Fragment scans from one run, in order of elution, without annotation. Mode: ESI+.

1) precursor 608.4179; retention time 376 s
151.150	4
203.088	4
253.101	5
339.267	7
357.278	100
358.284	31
359.281	8
412.279	6
431.255	5
449.256	12
467.267	9
608.421	7

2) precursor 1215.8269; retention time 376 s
431.256	30
432.257	10
823.540	100
824.544	50
825.545	15

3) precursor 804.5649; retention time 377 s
357.275	13
410.323	7
415.279	100
416.284	18
433.291	16

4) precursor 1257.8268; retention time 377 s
473.237	100
474.241	26
475.241	33
476.228	5
808.577	5
865.528	19
866.532	13
867.535	9

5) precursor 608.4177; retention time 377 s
157.083	5
339.261	9
357.277	100
358.281	18
359.285	10
449.257	11

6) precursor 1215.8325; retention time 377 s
431.257	41
432.261	15
433.262	6
823.540	100
824.541	56
825.549	15

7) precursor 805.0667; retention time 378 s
357.278	8
410.328	7
415.282	100
416.285	17
433.292	16

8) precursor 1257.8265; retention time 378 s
473.237	100
474.243	27
475.236	26
829.556	6
865.528	26
866.533	15
867.532	9

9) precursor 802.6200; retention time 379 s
184.073	6
215.177	4
339.267	7
357.277	100
358.281	24
359.290	6
373.275	5
375.287	12
376.298	4
408.303	7
409.312	6
410.328	11
413.263	14
414.267	8
415.280	91
433.287	14
608.409	7
608.926	4

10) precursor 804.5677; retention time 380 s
357.276	12
413.265	9
415.280	100
416.284	18
433.292	15

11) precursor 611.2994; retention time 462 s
123.040	100
123.079	28
137.056	83
164.079	21
165.056	21
179.069	21
181.081	45
195.096	34
197.075	26
209.078	52
211.095	25
223.093	23
237.108	54
251.124	26
253.103	42
255.120	32
267.121	26
269.133	33
279.121	25
281.132	24
293.134	28
295.115	32
307.147	29
309.162	25
311.140	28
313.156	21
323.143	27
327.140	31

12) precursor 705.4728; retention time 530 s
184.072	100
185.075	4
335.214	8
391.240	8
563.501	13
564.504	5
703.476	85

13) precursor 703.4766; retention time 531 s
184.072	100
185.075	8
197.079	4
335.217	15
391.244	6
563.502	10
703.477	63

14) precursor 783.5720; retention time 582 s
113.060	5
131.072	5
137.059	10
184.075	23
205.074	5
225.063	7
235.133	6
251.132	7
270.971	5
279.199	7
303.200	5
337.192	6
337.237	6
391.241	7
391.294	5
393.144	6
393.179	6
393.210	7
393.294	100
394.297	19
395.172	5
395.276	5
396.212	5
397.175	5
413.265	53
414.269	12
441.196	5
493.367	5

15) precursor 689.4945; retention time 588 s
97.065	8
123.039	14
125.094	7
137.057	17
179.101	8
184.062	7
197.073	17
249.107	11
251.123	8
255.119	12
281.105	7
295.120	13
301.126	9
313.172	13
327.172	8
329.170	10
335.221	20
349.202	11
353.119	7
355.299	7
369.160	9
371.216	7
383.204	9
387.194	8
532.496	7
551.505	10
589.489	8
689.496	100

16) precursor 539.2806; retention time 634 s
99.045	7
123.037	7
137.055	8
155.062	4
161.129	5
177.086	5
180.175	5
181.080	9
191.104	6
193.085	12
197.078	6
207.061	7
209.074	5
211.136	7
221.116	4
223.097	6
251.133	6
253.096	5
281.290	13
282.277	100
283.282	35
284.283	6
293.100	5
295.146	5
299.301	15
300.304	10
335.183	6
451.202	4

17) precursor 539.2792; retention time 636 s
93.068	6
101.060	6
121.061	6
123.076	5
124.085	6
163.069	5
175.026	6
178.094	5
193.084	9
195.106	5
209.078	12
221.113	11
235.087	6
237.106	11
253.105	6
265.144	11
267.116	6
281.294	20
282.275	100
283.285	13
291.227	4
293.171	5
299.304	13
300.300	6
307.144	5
307.182	5
333.201	6
365.154	5

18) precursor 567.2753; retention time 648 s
113.058	8
125.061	14
137.058	18
169.092	8
177.090	10
179.068	10
181.079	11
191.067	11
193.077	13
205.090	8
209.076	12
222.113	9
251.125	8
252.273	15
264.270	100
265.269	16
267.117	22
277.138	15
279.155	11
281.298	8
282.278	51
283.279	10
293.134	10
299.303	12
309.117	9
310.307	41
311.313	9
329.161	13

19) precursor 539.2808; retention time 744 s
83.082	5
123.039	16
137.059	11
166.026	6
179.103	12
181.080	11
181.118	6
183.069	6
193.084	9
195.095	13
207.099	6
210.077	6
211.090	7
237.109	17
249.105	5
251.085	6
252.268	16
264.265	100
265.272	30
277.135	10
281.130	5
282.275	17
283.142	6
291.153	6
293.127	6
295.118	6
296.153	8
305.135	5

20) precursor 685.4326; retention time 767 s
123.038	11
137.054	13
181.081	8
183.061	6
195.100	10
197.080	11
209.076	5
211.097	5
221.110	7
237.111	7
251.119	9
253.102	6
255.120	11
267.116	7
295.139	5
311.149	5
313.162	5
315.156	5
325.161	6
327.153	6
329.156	8
341.154	12
351.180	6
365.189	6
381.194	9
383.200	6
415.225	5
685.432	100

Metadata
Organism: Mus musculus
Acquired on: maXis
Preparation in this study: Fecal cultures exposed to bile acid conjugates, extracted, and analysed by LC-MS/MS on a Bruker maXis qTOF.
Method: LC-MS maXis
Dose: 25 uM
Treatment: Tyr-conjugated bile acid
Material: fecal culture
Study: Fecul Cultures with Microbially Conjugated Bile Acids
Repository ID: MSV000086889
